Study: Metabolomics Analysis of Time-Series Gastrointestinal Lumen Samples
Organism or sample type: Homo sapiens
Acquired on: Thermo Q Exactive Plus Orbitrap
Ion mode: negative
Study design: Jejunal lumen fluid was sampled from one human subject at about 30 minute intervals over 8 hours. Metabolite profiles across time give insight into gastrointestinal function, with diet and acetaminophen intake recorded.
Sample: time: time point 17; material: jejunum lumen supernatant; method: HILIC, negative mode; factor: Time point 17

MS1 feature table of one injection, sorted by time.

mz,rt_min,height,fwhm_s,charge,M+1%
180.032,2.03,1.3e5,5,1,7
209.067,2.04,5.3e5,3,1,9
94.923,2.04,1.7e5,4,-,-
144.922,2.07,5.8e5,6,-,-
101.932,2.07,2.6e5,11,-,-
242.012,2.07,1.8e5,6,1,13
134.893,2.07,1.6e5,2,-,-
116.927,2.07,3.6e5,2,-,-
228.999,2.07,1.7e5,5,1,13
89.023,2.08,3.1e5,4,-,-
94.923,2.08,1.4e5,1,-,-
229.992,2.08,9.0e4,4,-,-
271.165,2.09,1.0e5,4,-,-
89.023,2.10,3.3e5,3,-,-
134.893,2.10,1.6e5,2,-,-
69.008,2.10,8.7e4,9,-,-
116.927,2.10,3.6e5,3,-,-
92.926,2.11,2.2e5,1,-,-
94.979,2.11,8.2e4,5,-,-
98.937,2.12,1.0e5,8,-,-
138.018,2.12,9.6e4,16,-,-
112.984,2.12,4.5e5,4,-,-
134.893,2.12,1.5e5,5,-,-
94.923,2.12,1.5e5,1,-,-
144.922,2.13,5.4e5,2,-,-
110.974,2.13,2.3e5,4,-,-
166.057,2.13,9.4e4,9,-,-
158.081,2.14,1.2e5,4,-,-
144.922,2.15,5.6e5,4,-,-
171.011,2.15,4.0e5,5,1,8
94.923,2.15,1.4e5,2,-,-
112.984,2.15,4.3e5,4,-,-
143.050,2.16,1.1e5,8,-,-
172.096,2.16,1.0e5,4,1,9
118.057,2.18,1.6e5,4,-,-
119.945,2.19,1.6e5,2,-,-
89.023,2.20,3.1e5,5,-,-
251.011,2.21,4.7e5,7,2,23
145.049,2.21,5.1e5,1,1,7
132.866,2.21,4.0e5,14,-,-
131.070,2.22,3.1e5,4,-,-
116.927,2.22,2.3e5,1,-,-
65.013,2.22,2.1e5,2,-,-
196.852,2.22,1.7e5,9,-,-
89.023,2.23,3.3e5,2,-,-
496.309,2.23,3.0e5,5,-,-
223.871,2.24,2.3e5,6,-,-
194.854,2.24,2.0e5,9,-,-
144.922,2.24,4.9e5,3,-,-
129.018,2.24,1.0e5,5,-,-
113.023,2.25,8.3e4,5,-,-
159.885,2.25,8.8e4,8,-,-
240.901,2.26,1.1e5,6,-,-
204.931,2.26,8.9e4,9,-,-
241.898,2.26,7.4e4,6,-,-
131.070,2.27,2.3e5,2,-,-
243.898,2.27,6.6e5,8,-,-
221.873,2.27,3.3e5,7,-,-
89.023,2.28,3.1e5,3,-,-
245.894,2.28,2.6e5,7,-,-
248.892,2.28,1.2e5,6,-,-
248.921,2.29,5.4e5,9,-,-
134.893,2.29,4.4e5,7,-,-
515.303,2.29,1.4e5,17,-,-
312.974,2.29,1.3e5,5,1,14
85.003,2.29,9.1e4,14,-,-
214.879,2.29,8.6e4,8,-,-
161.912,2.29,1.9e5,7,-,-
136.890,2.29,1.3e5,9,-,-
231.941,2.29,1.1e5,9,-,-
180.032,2.29,7.4e4,5,-,-
258.019,2.30,8.0e4,15,2,26
116.927,2.30,2.8e5,4,-,-
226.059,2.30,8.7e4,4,-,-
89.023,2.31,2.6e5,1,-,-
288.057,2.31,1.3e5,4,-,-
197.066,2.31,2.0e5,5,1,8
112.984,2.32,3.2e5,1,-,-
65.013,2.32,2.6e5,2,-,-
144.922,2.32,5.2e5,5,-,-
144.065,2.32,1.7e5,4,1,10
119.945,2.34,1.6e5,2,-,-
132.866,2.34,3.7e5,2,-,-
134.893,2.34,3.2e5,8,-,-
116.927,2.34,3.0e5,1,-,-
112.984,2.35,4.1e5,3,-,-
131.070,2.36,2.5e5,4,-,-
216.980,2.36,5.9e5,5,1,8
84.007,2.36,1.2e5,7,-,-
89.023,2.36,3.2e5,1,-,-
119.945,2.36,2.1e5,5,-,-
94.923,2.37,7.5e4,2,-,-
140.984,2.38,9.4e4,5,-,-
131.070,2.38,2.6e5,10,-,-
377.069,2.38,1.2e5,6,-,-
116.927,2.39,3.5e5,4,-,-
129.054,2.39,6.0e5,1,-,-
144.922,2.39,5.4e5,2,-,-
89.023,2.39,4.4e5,10,-,-
112.984,2.39,4.3e5,3,-,-
92.926,2.40,1.6e5,3,-,-
85.003,2.40,9.9e4,11,-,-
112.984,2.40,4.3e5,1,-,-
138.018,2.40,8.7e4,7,-,-
147.028,2.41,1.3e5,5,-,-
228.008,2.41,1.0e5,6,-,-
129.054,2.41,6.9e5,4,-,-
94.923,2.41,1.3e5,2,-,-
99.043,2.42,7.6e4,6,-,-
183.005,2.42,7.7e4,5,-,-
132.866,2.43,3.5e5,1,-,-
92.926,2.43,1.9e5,2,-,-
211.046,2.43,2.5e5,4,1,7
193.089,2.44,1.5e5,4,1,7
144.922,2.45,5.6e5,4,-,-
132.866,2.45,3.6e5,1,-,-
134.893,2.45,1.2e5,2,-,-
201.039,2.45,1.1e5,8,1,10
140.984,2.45,9.7e4,5,-,-
204.065,2.46,1.3e5,17,-,-
171.011,2.46,1.9e5,5,1,9
116.919,2.47,1.4e5,3,-,-
129.054,2.47,7.1e5,1,-,-
144.922,2.47,5.8e5,1,-,-
112.984,2.48,4.7e5,4,-,-
92.926,2.48,2.0e5,2,-,-
94.923,2.49,1.3e5,3,-,-
138.018,2.49,7.7e4,3,-,-
144.922,2.50,5.7e5,3,-,-
132.866,2.50,3.6e5,4,-,-
161.044,2.50,2.4e5,5,1,8
92.926,2.50,1.9e5,2,-,-
134.893,2.50,1.4e5,4,-,-
108.020,2.52,9.4e4,1,-,-
116.919,2.52,1.2e5,2,-,-
112.984,2.53,4.6e5,3,-,-
144.922,2.53,5.5e5,1,-,-
108.020,2.53,1.4e5,1,-,-
116.927,2.54,3.4e5,2,-,-
468.287,2.54,1.2e5,6,1,27
111.018,2.54,9.9e4,2,-,-
495.306,2.54,7.4e4,6,-,-
167.033,2.55,1.6e5,5,1,10
123.043,2.55,8.4e4,5,-,-
144.922,2.56,5.3e5,2,-,-
132.866,2.56,3.6e5,2,-,-
108.020,2.56,1.5e5,4,1,9
89.023,2.57,3.0e5,3,-,-
84.008,2.57,2.1e5,1,-,-
94.923,2.57,1.3e5,2,-,-
132.866,2.58,3.5e5,1,-,-
131.070,2.58,1.6e5,2,-,-
112.984,2.58,4.5e5,1,-,-
116.919,2.58,1.3e5,6,-,-
144.922,2.58,5.4e5,1,-,-
214.131,2.59,8.1e4,7,1,15
94.923,2.59,1.4e5,1,-,-
111.018,2.59,1.2e5,5,-,-
89.023,2.60,3.1e5,3,-,-
134.893,2.61,1.6e5,5,-,-
112.984,2.62,4.4e5,3,-,-
132.866,2.62,3.8e5,2,-,-
116.927,2.62,3.7e5,3,-,-
92.926,2.62,2.6e5,6,-,-
94.923,2.62,1.6e5,2,-,-
140.984,2.62,1.1e5,16,-,-
85.003,2.62,9.2e4,3,-,-
102.955,2.63,7.8e4,3,-,-
144.922,2.63,5.5e5,3,-,-
219.050,2.63,1.2e5,5,1,10
85.003,2.63,9.3e4,1,-,-
116.927,2.64,3.7e5,2,-,-
132.866,2.64,3.5e5,1,-,-
158.081,2.64,2.8e5,5,1,9
116.919,2.64,1.3e5,3,-,-
92.926,2.64,2.1e5,2,-,-
144.922,2.65,5.5e5,1,-,-
158.081,2.65,2.3e5,1,-,-
112.984,2.66,4.4e5,1,-,-
132.866,2.66,3.8e5,3,-,-
147.065,2.66,8.7e4,4,-,-
157.049,2.67,7.5e4,4,1,6
144.922,2.68,5.7e5,2,-,-
112.984,2.68,4.4e5,2,-,-
116.919,2.68,1.4e5,2,-,-
96.958,2.68,1.5e5,6,-,-
116.024,2.69,1.6e5,4,1,7
471.240,2.69,1.5e5,13,1,32
217.107,2.69,1.4e5,4,1,11
85.003,2.69,1.1e5,9,-,-
61.987,2.69,5.3e5,2,-,-
134.893,2.69,1.7e5,5,-,-
246.991,2.70,8.3e4,6,1,10
112.984,2.72,4.4e5,3,-,-
89.023,2.72,3.3e5,2,-,-
101.932,2.72,2.5e5,3,-,-
92.926,2.73,1.8e5,2,-,-
98.937,2.73,1.0e5,11,-,-
144.922,2.73,5.8e5,3,-,-
132.866,2.73,3.7e5,3,-,-
242.055,2.73,1.2e5,6,1,12
61.987,2.73,4.9e5,2,-,-
185.100,2.74,4.1e5,7,1,3
220.073,2.74,1.8e5,6,1,12
116.919,2.74,1.3e5,2,-,-
252.084,2.75,1.1e5,6,-,-
144.922,2.75,5.7e5,3,-,-
140.984,2.75,9.9e4,6,-,-
112.984,2.76,4.4e5,3,-,-
89.023,2.76,3.4e5,3,-,-
103.038,2.76,1.1e5,5,-,-
74.023,2.77,1.4e5,3,-,-
61.987,2.78,5.5e5,2,-,-
89.023,2.78,3.2e5,2,-,-
202.107,2.78,3.0e5,7,1,11
287.087,2.78,8.3e4,11,-,-
96.958,2.78,1.1e5,2,-,-
103.038,2.78,1.7e5,1,-,-
232.975,2.78,9.4e4,5,-,-
116.024,2.79,1.2e5,3,-,-
144.922,2.80,5.6e5,2,-,-
228.042,2.80,1.1e5,6,-,-
112.984,2.81,4.6e5,2,-,-
74.023,2.81,1.5e5,5,-,-
117.054,2.82,4.0e5,5,-,-
250.024,2.82,1.3e5,7,-,-
260.053,2.82,9.3e4,7,-,-
144.922,2.83,5.7e5,2,-,-
116.919,2.85,1.3e5,2,-,-
173.061,2.87,1.3e5,3,1,10
116.927,2.88,3.6e5,6,-,-
94.923,2.89,1.1e5,4,-,-
144.922,2.89,6.4e5,3,-,-
169.832,2.89,5.6e5,37,-,-
112.984,2.89,5.2e5,3,-,-
132.866,2.89,3.8e5,5,-,-
89.023,2.89,3.4e5,3,-,-
87.043,2.89,1.3e5,2,-,-
277.058,2.89,1.2e5,12,1,12
221.902,2.90,1.9e5,34,-,-
119.030,2.91,3.7e5,5,1,5
197.008,2.91,8.3e4,4,-,-
177.911,2.91,8.0e4,28,-,-
89.023,2.92,4.9e5,2,1,6
132.866,2.92,3.8e5,3,-,-
130.049,2.92,2.5e5,2,-,-
144.922,2.92,6.7e5,3,-,-
87.044,2.92,2.6e5,3,-,-
85.003,2.92,1.4e5,8,-,-
195.012,2.92,1.2e5,4,-,-
118.034,2.92,8.3e4,4,-,-
139.037,2.92,7.6e4,4,-,-
112.984,2.93,7.1e5,3,-,-
190.075,2.93,5.4e5,3,1,5
96.958,2.93,1.8e5,6,-,-
173.961,2.93,1.1e5,4,-,-
130.049,2.94,4.5e5,3,1,6
101.932,2.94,3.2e5,26,-,-
84.007,2.94,3.2e5,9,-,-
258.019,2.94,3.1e5,4,2,22
129.054,2.94,1.9e5,6,-,-
87.007,2.94,1.5e5,8,-,-
99.924,2.94,1.0e5,97,-,-
196.024,2.94,9.3e4,8,-,-
251.011,2.94,7.7e4,4,2,23
165.054,2.95,3.0e5,6,1,11
131.070,2.95,3.0e5,5,1,7
140.984,2.95,1.5e5,10,-,-
232.930,2.95,1.5e5,18,-,-
75.007,2.95,1.3e5,10,-,-
117.927,2.95,1.2e5,9,-,-
145.049,2.95,1.1e5,7,-,-
112.984,2.95,7.0e5,5,1,3
191.055,2.95,5.0e5,10,1,6
138.018,2.95,1.2e5,34,-,-
172.956,2.95,9.3e4,5,-,-
243.076,2.95,8.5e4,5,-,-
311.167,2.96,4.3e5,7,1,18
149.026,2.96,3.2e5,7,-,-
193.060,2.96,2.2e5,5,1,10
111.005,2.96,1.4e5,5,-,-
266.017,2.96,7.7e4,5,2,38
325.183,2.97,3.7e5,6,1,19
265.147,2.97,1.9e5,7,1,16
117.018,2.97,1.6e5,7,-,-
263.022,2.97,1.4e5,7,-,-
189.056,2.97,1.3e5,5,-,-
129.935,2.97,9.6e4,4,-,-
173.925,2.97,9.4e4,7,-,-
317.113,2.97,9.4e4,7,1,18
98.905,2.97,8.7e4,10,-,-
235.907,2.97,8.4e4,5,-,-
293.177,2.97,8.3e4,7,-,-
203.072,2.97,4.7e5,4,1,7
297.152,2.97,1.7e5,7,1,19
446.290,2.97,1.3e5,6,1,30
202.075,2.97,1.2e5,4,-,-
180.065,2.97,1.2e5,5,-,-
185.961,2.97,1.1e5,8,-,-
353.087,2.97,1.1e5,8,-,-
115.013,2.97,1.0e5,5,-,-
217.088,2.97,7.7e4,6,-,-
98.937,2.98,1.5e5,17,-,-
121.028,2.98,1.2e5,11,1,12
204.065,2.98,5.6e5,8,1,13
187.940,2.98,4.4e5,52,-,-
129.035,2.98,3.7e5,3,-,-
165.018,2.98,3.1e5,10,-,-
175.040,2.98,8.7e4,5,-,-
115.019,2.98,8.3e4,5,-,-
89.023,2.99,6.0e5,3,-,-
182.044,2.99,4.5e5,25,-,-
128.038,2.99,1.1e5,5,-,-
102.930,2.99,8.8e4,106,-,-
138.986,2.99,8.9e4,10,-,-
134.893,3.02,2.8e5,17,-,-
568.293,3.02,1.6e5,11,-,-
85.003,3.02,1.2e5,2,-,-
144.922,3.02,6.7e5,1,-,-
111.005,3.02,9.8e4,3,-,-
167.835,3.03,5.1e5,56,-,-
160.934,3.03,3.3e5,35,-,-
145.922,3.03,8.5e4,140,-,-
112.984,3.04,5.3e5,2,-,-
92.926,3.04,2.1e5,11,-,-
174.963,3.04,1.3e5,6,-,-
85.003,3.04,1.2e5,3,-,-
107.011,3.04,8.3e4,14,-,-
159.938,3.04,8.0e4,32,-,-
213.878,3.04,7.6e4,8,-,-
171.830,3.04,2.9e5,56,-,-
153.014,3.04,1.0e5,16,-,-
94.923,3.06,1.5e5,6,-,-
134.059,3.07,1.7e5,3,-,-
132.866,3.08,3.9e5,1,-,-
89.004,3.08,9.0e4,9,-,-
115.038,3.09,1.4e5,2,-,-
132.866,3.10,3.6e5,2,-,-
214.026,3.10,9.9e4,7,1,15
238.005,3.10,8.1e4,7,-,-
112.984,3.12,4.3e5,1,-,-
134.059,3.12,2.0e5,4,1,11
246.037,3.13,1.7e5,8,-,-
105.016,3.13,9.6e4,24,-,-
222.057,3.13,9.5e4,7,1,19
138.018,3.13,8.3e4,3,-,-
112.984,3.13,4.4e5,2,-,-
236.008,3.13,2.7e5,7,-,-
129.035,3.13,1.2e5,11,-,-
132.866,3.14,3.9e5,5,-,-
134.059,3.15,1.6e5,2,-,-
135.009,3.16,8.8e4,40,-,-
144.922,3.16,5.8e5,4,-,-
89.023,3.16,3.4e5,7,-,-
116.919,3.16,1.3e5,22,-,-
115.038,3.17,5.4e5,4,1,7
116.927,3.17,3.6e5,3,-,-
116.927,3.18,3.5e5,1,-,-
115.038,3.20,6.3e5,6,-,-
144.922,3.20,6.0e5,2,-,-
101.932,3.20,2.5e5,3,-,-
98.937,3.20,8.8e4,1,-,-
94.923,3.21,1.4e5,7,-,-
112.984,3.21,4.6e5,4,-,-
132.866,3.22,3.6e5,2,-,-
92.926,3.22,1.9e5,1,-,-
152.115,3.22,1.0e5,13,1,9
94.923,3.22,1.5e5,1,-,-
190.053,3.23,6.4e5,6,-,-
92.926,3.23,2.1e5,3,-,-
144.922,3.24,5.7e5,2,-,-
132.866,3.24,3.4e5,2,-,-
112.984,3.25,4.5e5,2,-,-
101.932,3.26,2.3e5,1,-,-
144.922,3.27,5.8e5,1,-,-
230.996,3.27,8.2e4,6,-,-
92.926,3.27,1.9e5,2,-,-
96.958,3.27,1.2e5,14,-,-
85.003,3.27,8.8e4,6,-,-
94.923,3.28,1.5e5,5,-,-
119.945,3.28,8.2e4,30,-,-
112.984,3.29,4.7e5,3,-,-
264.087,3.29,2.7e5,10,1,14
75.007,3.29,8.7e4,28,-,-
116.927,3.29,3.7e5,6,-,-
471.240,3.29,7.3e4,7,-,-
132.866,3.31,3.6e5,3,-,-
89.023,3.32,3.3e5,3,-,-
129.035,3.32,1.1e5,4,-,-
116.919,3.32,1.4e5,22,-,-
132.866,3.33,3.6e5,3,-,-
194.044,3.33,1.1e5,8,1,12
112.984,3.33,4.8e5,1,-,-
116.024,3.35,1.1e5,5,1,9
240.138,3.36,2.4e5,6,1,12
165.040,3.37,6.3e5,9,1,7
112.984,3.37,4.7e5,3,-,-
153.040,3.37,1.8e5,7,1,6
129.035,3.37,8.8e4,13,-,-
144.922,3.37,5.6e5,3,-,-
